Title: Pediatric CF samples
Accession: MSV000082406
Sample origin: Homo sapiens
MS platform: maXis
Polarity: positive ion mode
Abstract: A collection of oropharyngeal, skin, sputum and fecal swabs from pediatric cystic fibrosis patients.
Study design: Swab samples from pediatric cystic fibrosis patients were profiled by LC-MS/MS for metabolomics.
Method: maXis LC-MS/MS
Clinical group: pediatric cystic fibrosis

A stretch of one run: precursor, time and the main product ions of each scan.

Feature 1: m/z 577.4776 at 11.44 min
133.098,0.15 227.197,1.00 228.198,0.34 255.227,0.06 319.221,0.26 321.238,0.10 337.106,0.18 338.106,0.09 575.462,0.48 577.482,0.35

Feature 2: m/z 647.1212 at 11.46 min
117.087,0.45 175.130,0.56 186.122,0.30 233.172,0.55 337.102,1.00 389.249,0.50 447.291,0.70 505.334,0.57 563.379,0.59 621.415,0.48

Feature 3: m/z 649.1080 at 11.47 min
175.128,0.09 215.139,0.06 337.102,1.00 338.106,0.15 389.251,0.10 409.264,0.06 438.282,0.08 447.292,0.11 505.336,0.10 621.414,0.07

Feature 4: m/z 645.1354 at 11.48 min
117.087,0.95 175.129,0.94 186.119,0.48 233.172,0.70 291.216,0.38 389.247,0.48 447.292,1.00 505.334,0.68 563.376,0.61 621.417,0.52

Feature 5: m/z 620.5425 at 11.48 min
95.080,0.03 227.198,1.00 227.241,0.02 228.201,0.11 229.205,0.04 307.185,0.05 319.185,0.04 320.189,0.04 337.103,0.03 617.478,0.02

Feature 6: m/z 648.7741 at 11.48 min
175.130,0.09 186.120,0.13 337.102,1.00 338.107,0.10 389.251,0.10 447.289,0.17 467.306,0.11 505.333,0.15 621.419,0.10 648.773,0.17

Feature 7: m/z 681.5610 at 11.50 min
283.260,0.04 284.262,0.04 285.264,0.03 337.102,0.44 338.107,0.08 365.134,1.00 366.138,0.25 367.137,0.04 679.540,0.05 681.562,0.71

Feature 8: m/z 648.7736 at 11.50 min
186.120,0.08 337.102,1.00 338.103,0.09 389.247,0.09 409.266,0.11 447.291,0.14 505.333,0.11 563.378,0.11 621.418,0.12 648.772,0.19

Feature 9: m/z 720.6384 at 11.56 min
184.073,0.20 227.201,0.11 283.259,1.00 284.270,0.12 310.275,0.08 325.270,0.13 337.092,0.08 717.540,0.11 718.583,0.11 718.617,0.10

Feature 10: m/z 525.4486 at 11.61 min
65.070,0.05 133.096,0.07 152.979,0.04 216.923,0.04 245.170,0.06 252.872,0.05 291.196,0.05 337.115,0.10 523.442,0.08 525.449,1.00

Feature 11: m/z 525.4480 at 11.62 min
133.097,0.05 199.998,0.07 210.186,0.04 381.327,0.05 457.364,0.05 463.217,0.05 489.535,0.04 522.597,0.05 522.690,0.05 525.450,1.00

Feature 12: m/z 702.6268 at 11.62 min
136.118,0.07 177.111,0.05 226.948,0.10 266.283,0.06 309.276,1.00 310.283,0.28 339.295,0.06 365.134,0.11 648.110,0.06 699.537,0.07

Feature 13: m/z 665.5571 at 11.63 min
226.949,0.06 227.198,0.11 233.171,0.05 267.170,0.05 291.211,0.06 325.196,0.11 365.138,0.21 599.464,0.08 663.555,1.00 665.562,0.16

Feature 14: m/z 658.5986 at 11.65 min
133.080,0.06 137.095,0.04 309.278,1.00 310.282,0.28 311.287,0.05 345.201,0.14 345.236,0.05 375.245,0.06 655.483,0.06 655.594,0.05

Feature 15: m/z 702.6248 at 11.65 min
117.109,0.04 133.085,0.04 226.947,0.11 309.275,1.00 310.281,0.15 365.134,0.20 403.251,0.05 645.362,0.07 699.549,0.08 699.612,0.04

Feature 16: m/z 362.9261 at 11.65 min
95.975,0.07 104.987,0.09 105.030,0.89 158.956,0.14 163.073,1.00 164.074,0.21 226.947,0.15 233.073,0.10 243.097,0.18 263.067,0.07

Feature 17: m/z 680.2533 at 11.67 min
227.200,0.03 283.262,0.12 284.263,0.05 337.103,0.55 338.104,0.08 365.135,1.00 366.138,0.25 367.140,0.03 395.254,0.02

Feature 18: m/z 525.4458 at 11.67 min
121.062,0.07 149.134,0.06 184.883,0.05 184.917,0.06 295.162,0.06 339.176,0.05 431.417,0.06 522.602,0.08 523.429,0.16 525.445,1.00

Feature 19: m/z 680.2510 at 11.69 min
283.260,0.08 284.265,0.03 337.103,0.49 338.105,0.11 339.116,0.03 361.239,0.06 365.134,1.00 366.138,0.25 367.134,0.03

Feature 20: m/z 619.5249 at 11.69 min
133.079,0.07 197.130,0.04 227.196,0.39 228.196,0.21 311.284,0.06 365.138,0.06 455.195,0.05 617.470,0.08 617.509,0.05 619.523,1.00

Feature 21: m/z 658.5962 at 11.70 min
109.097,0.04 271.183,0.04 309.277,1.00 310.278,0.25 345.210,0.05 474.799,0.04 510.822,0.05 517.354,0.04 530.350,0.04 656.507,0.06

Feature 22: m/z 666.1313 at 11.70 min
175.132,0.11 227.198,0.17 233.174,0.10 291.217,0.12 325.197,0.18 365.132,0.24 445.276,0.14 447.296,0.14 663.552,1.00 664.556,0.55

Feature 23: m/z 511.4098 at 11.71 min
95.081,0.08 96.086,0.07 105.071,0.08 108.086,0.09 159.118,0.09 227.136,1.00 228.138,0.08 283.265,0.15 494.495,0.07 511.406,0.25

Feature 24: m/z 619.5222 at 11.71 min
99.041,0.06 185.162,0.05 211.092,0.05 227.197,0.46 228.198,0.07 309.282,0.08 310.279,0.08 337.097,0.09 617.482,0.08 619.523,1.00

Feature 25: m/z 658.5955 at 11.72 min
309.275,1.00 310.280,0.25 311.278,0.08 345.182,0.06 345.232,0.06 371.243,0.06 375.245,0.07 387.246,0.06 403.239,0.06 417.345,0.05

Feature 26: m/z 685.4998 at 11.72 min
164.043,0.10 401.227,1.00 402.227,0.17 403.243,0.29 681.556,0.19 682.572,0.29 683.486,0.22 683.533,0.19 683.604,0.10 685.505,0.41

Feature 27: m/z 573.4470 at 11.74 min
227.197,1.00 228.198,0.10 233.114,0.59 261.113,0.09 261.141,0.14 283.258,0.20 291.192,0.20 337.103,0.20 338.109,0.09 573.445,0.30

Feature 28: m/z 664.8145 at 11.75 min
175.127,0.88 233.166,0.41 269.244,0.33 325.194,0.57 365.128,1.00 389.250,0.46 495.316,0.38 505.333,0.54 563.381,0.66 621.421,0.40

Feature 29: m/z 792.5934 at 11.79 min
184.072,0.10 305.176,0.03 305.236,0.03 411.364,0.03 445.318,0.03 681.534,0.02 774.611,0.03 790.519,0.03 790.591,0.03 792.596,1.00

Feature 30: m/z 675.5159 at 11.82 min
227.197,0.05 275.155,0.06 283.261,0.34 325.271,0.07 337.104,0.58 362.235,0.08 365.135,1.00 389.234,0.06 673.525,0.07 675.517,0.32

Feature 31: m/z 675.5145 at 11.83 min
283.259,0.19 284.259,0.05 307.266,0.06 325.270,0.05 337.102,0.43 365.134,1.00 366.130,0.04 395.274,0.05 673.519,0.05 675.510,0.15

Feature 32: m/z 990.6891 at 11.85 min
157.121,0.27 186.121,0.24 235.157,0.25 273.182,0.32 987.208,0.33 987.704,0.79 988.203,0.53 988.720,0.36 989.184,0.33 990.689,1.00

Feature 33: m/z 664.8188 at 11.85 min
115.072,0.45 117.086,1.00 244.167,0.42 291.216,0.41 325.193,0.54 365.130,1.00 437.269,0.37 505.336,0.66 563.371,0.38 621.412,0.40

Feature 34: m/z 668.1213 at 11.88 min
175.129,0.53 186.118,0.41 325.195,0.42 365.136,0.80 389.252,0.55 438.283,0.55 447.282,0.34 505.335,0.47 621.412,0.50 668.119,1.00

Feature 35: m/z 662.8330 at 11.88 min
117.085,0.98 175.129,1.00 233.173,0.60 291.210,0.40 309.282,0.42 389.248,0.81 447.292,0.65 506.340,0.34 563.378,0.48 621.409,0.56

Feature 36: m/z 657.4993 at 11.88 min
117.088,0.23 175.126,0.25 291.205,0.17 309.278,1.00 310.280,0.28 371.254,0.33 467.802,0.14 511.417,0.17 621.415,0.16 655.522,0.61

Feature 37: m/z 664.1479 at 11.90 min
117.088,0.88 157.120,0.32 175.131,0.39 186.120,0.45 233.170,1.00 389.249,0.31 447.291,0.56 505.332,0.58 563.374,0.31 621.409,0.33

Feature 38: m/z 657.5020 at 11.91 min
157.116,0.11 175.129,0.10 233.171,0.18 309.276,1.00 310.281,0.24 371.243,0.12 447.288,0.09 505.347,0.11 655.514,0.20 657.506,0.20

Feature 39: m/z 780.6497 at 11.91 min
146.981,0.12 163.139,0.07 255.230,1.00 283.267,0.15 297.280,0.09 299.261,0.09 599.499,0.08 673.487,0.08 777.543,0.08 778.596,0.09

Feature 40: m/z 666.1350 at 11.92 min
157.119,0.64 175.130,0.59 233.172,0.70 365.135,0.45 389.249,0.76 447.288,0.69 505.334,0.92 621.411,0.42 663.554,1.00 664.562,0.49

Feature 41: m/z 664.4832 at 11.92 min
117.087,0.54 175.132,1.00 233.174,0.85 273.183,0.51 389.248,0.41 447.295,0.73 505.332,0.82 563.382,0.40 564.376,0.36 621.413,0.41

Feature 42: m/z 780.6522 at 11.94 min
255.228,1.00 256.230,0.33 283.263,0.14 297.275,0.08 299.254,0.09 367.208,0.10 777.563,0.07 777.601,0.13 778.592,0.11 780.645,0.20

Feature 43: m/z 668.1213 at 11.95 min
117.088,0.81 389.250,0.59 409.269,0.60 438.288,0.45 447.288,0.83 467.306,0.56 505.333,0.91 621.415,0.81 664.555,0.48 668.115,1.00

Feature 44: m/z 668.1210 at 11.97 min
117.085,0.40 233.171,0.36 313.197,0.31 438.285,0.32 447.291,0.59 467.307,0.33 505.328,0.31 563.374,0.32 621.416,0.49 668.119,1.00

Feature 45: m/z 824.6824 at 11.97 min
163.112,0.04 184.066,0.04 239.169,0.04 255.229,1.00 255.266,0.04 256.230,0.10 283.261,0.04 821.599,0.04 822.731,0.05 824.675,0.18

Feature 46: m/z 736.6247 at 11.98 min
184.070,0.20 255.227,1.00 256.232,0.19 283.261,0.48 297.275,0.23 389.251,0.11 412.359,0.14 453.301,0.21 602.515,0.15 733.592,0.11

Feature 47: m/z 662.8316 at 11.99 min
115.072,0.46 117.087,0.86 157.117,0.68 175.130,1.00 233.172,0.78 389.249,0.38 447.292,0.79 505.331,0.83 563.376,0.62 621.417,0.81

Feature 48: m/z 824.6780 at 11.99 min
121.097,0.07 255.229,1.00 256.235,0.20 299.258,0.13 351.318,0.08 495.403,0.09 514.322,0.08 756.538,0.08 822.626,0.07 824.680,0.20

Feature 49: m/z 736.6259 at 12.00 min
255.230,1.00 256.230,0.14 283.260,0.50 297.277,0.17 333.193,0.11 365.133,0.10 453.290,0.13 733.550,0.18 734.612,0.15 734.655,0.12

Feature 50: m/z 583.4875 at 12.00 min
166.158,0.08 199.065,0.11 283.174,0.09 283.260,0.30 287.088,0.11 299.187,0.08 301.173,0.10 325.272,0.09 581.470,0.43 583.488,1.00

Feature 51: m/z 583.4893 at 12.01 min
87.973,0.04 261.172,0.05 263.932,0.05 267.098,0.04 273.138,0.08 325.269,0.04 330.190,0.04 580.507,0.05 581.474,0.28 583.490,1.00

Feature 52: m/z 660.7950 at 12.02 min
117.087,0.34 157.120,0.26 175.129,0.60 176.133,0.21 233.170,0.54 291.215,0.27 309.277,1.00 447.291,0.35 505.335,0.40 621.419,0.27

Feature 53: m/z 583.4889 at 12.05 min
101.054,0.05 200.129,0.03 235.127,0.03 306.276,0.03 307.257,0.04 309.178,0.04 337.093,0.04 580.515,0.04 581.472,0.05 583.492,1.00

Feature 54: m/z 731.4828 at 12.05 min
184.073,0.20 283.261,0.19 297.269,0.07 327.231,0.09 445.246,0.07 663.496,1.00 664.503,0.36 727.578,0.10 729.540,0.10 729.581,0.17

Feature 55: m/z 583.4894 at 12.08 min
89.054,0.04 121.058,0.03 134.997,0.03 201.160,0.03 250.250,0.04 267.157,0.04 283.261,0.03 337.103,0.03 581.466,0.09 583.489,1.00

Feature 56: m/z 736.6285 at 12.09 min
133.079,0.08 184.071,0.09 255.229,1.00 256.235,0.25 283.261,0.15 284.273,0.10 297.273,0.09 455.313,0.09 481.346,0.06 736.625,0.12

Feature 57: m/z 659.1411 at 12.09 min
137.103,0.11 175.129,0.20 233.172,0.28 309.276,1.00 310.278,0.21 311.282,0.11 337.273,0.20 389.254,0.16 447.297,0.11 621.419,0.12

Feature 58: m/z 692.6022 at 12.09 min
255.228,1.00 256.232,0.12 283.259,0.35 284.264,0.09 297.280,0.25 632.472,0.15 667.794,0.28 668.126,0.16 689.479,0.10 690.516,0.12

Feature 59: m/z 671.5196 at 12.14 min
235.130,0.13 263.126,0.16 345.203,0.15 365.140,0.14 387.248,0.27 667.789,1.00 668.123,0.62 668.453,0.99 668.789,0.14 671.525,0.47

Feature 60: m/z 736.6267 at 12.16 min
133.079,0.06 189.118,0.06 255.229,1.00 256.231,0.13 283.260,0.20 297.287,0.06 298.273,0.06 309.265,0.05 667.449,0.05 736.626,0.11

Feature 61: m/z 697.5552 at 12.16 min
158.963,0.10 255.237,0.12 278.242,0.10 283.258,0.13 561.440,0.10 631.460,0.27 632.471,0.16 695.508,0.18 695.572,0.37 697.561,1.00

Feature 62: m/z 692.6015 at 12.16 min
135.114,0.10 228.162,0.07 255.229,1.00 256.228,0.09 283.262,0.30 299.261,0.06 397.289,0.07 667.794,0.08 668.116,0.08 690.523,0.07

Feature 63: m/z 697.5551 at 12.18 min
255.232,0.05 256.232,0.07 337.107,0.06 383.216,0.05 385.229,0.06 584.903,0.04 631.461,0.17 695.585,0.15 695.716,0.06 697.563,1.00

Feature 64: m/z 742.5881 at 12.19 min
146.985,0.10 184.074,0.17 350.245,0.09 381.245,0.09 739.559,0.17 739.605,0.26 740.509,0.14 740.612,0.16 740.829,0.09 742.583,1.00

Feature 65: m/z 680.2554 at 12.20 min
337.102,0.39 338.103,0.06 365.133,1.00 366.138,0.21 505.328,0.03

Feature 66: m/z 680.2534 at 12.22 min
157.117,0.02 337.102,0.46 338.106,0.06 365.134,1.00 366.139,0.21 367.141,0.03 561.361,0.02

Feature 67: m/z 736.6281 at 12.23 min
177.105,0.04 184.069,0.06 255.229,1.00 256.231,0.20 283.260,0.07 297.276,0.06 299.262,0.05 387.304,0.04 537.395,0.04 667.527,0.04

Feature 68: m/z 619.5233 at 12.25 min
180.985,0.12 207.126,0.05 209.113,0.05 234.023,0.04 273.036,0.04 309.276,0.19 345.231,0.05 617.486,0.06 617.941,0.04 619.524,1.00

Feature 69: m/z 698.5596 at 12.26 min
187.022,0.11 226.946,0.10 256.915,0.08 383.220,0.08 401.231,0.09 632.469,0.10 695.574,0.46 696.516,0.13 696.583,0.22 698.555,1.00

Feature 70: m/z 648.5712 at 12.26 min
255.227,0.11 283.262,0.04 337.102,1.00 338.104,0.12

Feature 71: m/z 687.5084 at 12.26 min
283.257,0.55 371.238,0.46 380.249,0.71 403.243,0.90 447.294,0.57 496.324,0.44 505.332,0.85 563.366,0.55 621.419,0.54 687.512,1.00

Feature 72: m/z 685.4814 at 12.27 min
117.088,0.45 175.130,0.73 233.170,0.63 380.240,0.58 429.280,0.60 447.289,1.00 505.331,0.57 563.371,0.51 621.418,0.59 679.458,0.88

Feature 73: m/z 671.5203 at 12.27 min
309.263,0.11 366.135,0.09 387.250,1.00 388.251,0.20 555.440,0.09 667.781,0.21 668.133,0.16 668.464,0.24 668.781,0.15 671.516,0.59

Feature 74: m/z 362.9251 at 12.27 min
90.971,0.22 105.028,1.00 151.091,0.10 158.963,0.12 163.073,0.97 164.075,0.31 243.097,0.14 279.134,0.08 291.157,0.09 349.289,0.08

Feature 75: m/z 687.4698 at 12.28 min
186.123,0.48 233.175,0.53 389.248,0.74 409.265,0.50 447.293,1.00 467.304,0.51 621.415,0.62 679.457,0.62 685.545,0.72 687.476,0.90

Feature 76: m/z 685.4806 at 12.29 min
115.071,0.54 117.088,0.42 175.129,0.48 233.172,1.00 389.251,0.68 447.287,0.73 505.327,0.51 563.377,0.52 621.409,0.75 679.453,0.80

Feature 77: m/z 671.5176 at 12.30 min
149.136,0.10 365.121,0.09 387.247,1.00 388.248,0.22 667.789,0.17 668.116,0.40 668.455,0.15 668.812,0.21 669.562,0.14 671.524,0.63

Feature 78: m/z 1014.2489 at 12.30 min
117.084,0.52 157.118,1.00 159.134,0.43 175.128,0.72 233.172,0.82 273.186,0.52 389.268,0.36 621.410,0.44 737.499,0.42 1014.248,0.83

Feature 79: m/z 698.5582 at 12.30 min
227.955,0.16 387.244,0.23 410.263,0.13 560.523,0.15 631.481,0.15 632.471,0.14 695.558,0.52 696.489,0.12 696.585,0.29 698.554,1.00

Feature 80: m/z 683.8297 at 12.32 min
117.086,0.56 157.119,0.49 175.130,1.00 186.122,0.43 233.173,0.64 365.133,0.65 366.139,0.88 505.333,0.49 563.370,0.53 621.420,0.56

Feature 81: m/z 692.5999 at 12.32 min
133.082,0.06 255.229,1.00 256.233,0.09 283.260,0.22 297.276,0.11 408.255,0.05 627.427,0.05 689.517,0.05 690.552,0.05 692.608,0.08

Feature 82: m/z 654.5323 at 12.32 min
337.102,1.00 338.105,0.33 339.105,0.07 369.236,0.02 651.549,0.08 654.530,0.07

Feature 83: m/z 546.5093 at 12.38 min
104.005,0.07 179.177,0.09 195.983,0.08 204.985,0.07 227.196,0.15 233.073,0.07 283.261,1.00 284.267,0.30 307.255,0.07 337.104,0.32

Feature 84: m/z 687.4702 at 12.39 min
117.086,0.60 175.130,0.43 186.120,0.38 389.250,0.53 409.263,0.54 438.293,0.42 447.291,0.57 505.338,0.39 679.464,0.50 687.471,1.00

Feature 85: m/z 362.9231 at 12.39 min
90.972,0.07 105.029,1.00 106.031,0.06 107.037,0.11 146.056,0.07 163.072,0.30 164.083,0.07 243.090,0.11 294.915,0.05 305.167,0.05

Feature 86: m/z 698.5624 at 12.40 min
207.103,0.12 307.258,0.11 560.497,0.82 561.508,0.27 562.513,0.25 631.470,0.11 695.571,0.38 696.509,0.12 696.571,0.19 698.565,1.00

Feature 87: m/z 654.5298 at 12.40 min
337.105,1.00 338.105,0.36 339.109,0.03 340.118,0.02 651.549,0.07 652.564,0.06 654.534,0.22

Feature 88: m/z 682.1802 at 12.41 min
117.087,0.11 175.129,0.18 233.171,0.18 337.103,0.51 365.134,1.00 366.137,0.27 389.249,0.11 447.292,0.15 505.334,0.13 621.417,0.11

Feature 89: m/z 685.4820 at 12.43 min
117.086,1.00 175.129,0.95 186.121,0.58 233.171,0.52 389.250,0.61 447.290,1.00 505.333,0.65 563.372,0.56 621.416,0.50 679.461,0.66

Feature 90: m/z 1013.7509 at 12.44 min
115.071,0.46 117.087,0.33 157.118,0.61 159.135,0.36 175.130,0.52 233.170,1.00 331.225,0.39 407.298,0.31 853.589,0.29 1013.746,0.76

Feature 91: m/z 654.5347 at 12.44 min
257.234,0.03 309.278,0.07 330.243,0.03 337.103,1.00 338.105,0.49 339.110,0.10 365.134,0.03 651.554,0.10 652.555,0.07 654.538,0.19

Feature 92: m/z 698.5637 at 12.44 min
226.954,0.13 279.987,0.09 307.271,0.18 387.245,0.09 560.503,0.51 561.498,0.23 631.473,0.09 695.577,0.63 696.569,0.23 698.558,1.00

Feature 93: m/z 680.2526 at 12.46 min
117.087,0.12 233.173,0.09 337.103,0.44 338.103,0.09 365.133,1.00 366.138,0.25 447.289,0.07 505.337,0.08 563.373,0.09 621.418,0.09

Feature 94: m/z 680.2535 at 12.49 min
117.087,0.07 175.130,0.10 337.103,0.40 338.103,0.09 365.134,1.00 366.140,0.20 447.287,0.08 505.332,0.08 563.372,0.09 621.421,0.07

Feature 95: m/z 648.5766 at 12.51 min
255.230,0.25 256.234,0.05 283.262,0.04 297.279,0.03 337.102,1.00 338.107,0.11

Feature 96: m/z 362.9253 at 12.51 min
77.034,0.06 105.028,1.00 163.078,0.05 164.073,0.10 165.068,0.09 217.102,0.05 251.137,0.04 334.171,0.05

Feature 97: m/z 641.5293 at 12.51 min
114.135,0.05 217.101,0.05 325.197,0.32 326.195,0.12 327.190,0.09 337.099,0.37 338.109,0.07 638.543,0.13 639.499,0.24 641.528,1.00

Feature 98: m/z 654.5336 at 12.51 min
256.228,0.02 337.103,1.00 338.106,0.44 339.111,0.04 343.221,0.03 371.253,0.03 651.547,0.10 652.550,0.06 654.534,0.24

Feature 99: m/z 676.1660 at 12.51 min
117.085,0.07 175.131,0.04 226.950,0.03 233.171,0.03 337.102,0.45 338.109,0.03 365.134,1.00 366.138,0.13 563.376,0.03 663.455,0.06

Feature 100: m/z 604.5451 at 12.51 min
205.078,0.08 255.228,1.00 256.237,0.10 283.259,0.18 284.262,0.11 289.176,0.10 299.262,0.14 337.102,0.11 365.132,0.24 366.139,0.12
